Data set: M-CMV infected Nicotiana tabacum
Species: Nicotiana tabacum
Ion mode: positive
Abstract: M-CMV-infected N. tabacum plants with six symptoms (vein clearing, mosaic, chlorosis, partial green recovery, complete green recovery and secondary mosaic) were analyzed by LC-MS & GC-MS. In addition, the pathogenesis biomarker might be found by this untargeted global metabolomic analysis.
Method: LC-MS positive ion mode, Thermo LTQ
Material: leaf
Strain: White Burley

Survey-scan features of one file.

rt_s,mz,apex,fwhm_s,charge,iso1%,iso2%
84,489.0,1.0e5,1,1,47,4
85,256.1,3.8e5,2,1,11,4
86,168.1,1.5e5,2,-,-,-
87,205.0,2.1e5,2,1,14,-
87,226.1,9.9e4,2,-,-,-
88,188.0,8.5e4,2,-,-,-
88,286.1,6.5e4,2,-,-,-
88,132.0,3.6e6,2,1,7,-
88,263.0,9.8e4,2,1,14,-
88,307.0,9.0e4,2,1,18,-
88,176.1,7.9e4,2,-,-,-
91,135.0,2.1e7,2,1,7,1
91,268.9,7.9e5,2,-,-,-
91,268.2,1.4e5,3,-,-,-
91,265.9,1.8e5,2,1,21,-
92,132.1,3.5e6,2,1,7,-
93,348.3,1.1e5,2,1,17,3
94,168.0,4.1e5,2,-,-,-
94,284.1,3.4e5,2,1,13,-
97,88.0,1.4e5,2,-,-,-
98,169.1,2.4e5,2,1,11,-
99,96.1,1.6e5,8,-,-,-
101,88.0,1.0e7,2,1,6,-
101,322.3,9.4e4,2,1,19,-
101,270.1,9.3e4,2,1,19,-
101,340.2,7.7e4,2,1,14,-
101,161.0,6.3e4,4,-,-,-
102,328.2,6.6e4,2,1,13,-
106,282.1,1.3e5,3,1,16,-
106,209.1,8.0e4,2,-,-,-
107,270.1,2.9e5,2,1,12,4
109,220.1,6.4e5,2,1,11,6
109,439.0,8.0e4,2,1,28,19
111,185.1,7.1e4,2,-,-,-
113,243.2,1.3e5,2,-,-,-
113,303.3,7.9e4,2,-,-,-
113,174.1,5.0e6,2,1,9,1
113,347.1,1.9e5,1,1,23,-
113,346.1,1.7e5,1,-,-,-
113,173.2,2.4e6,2,-,-,-
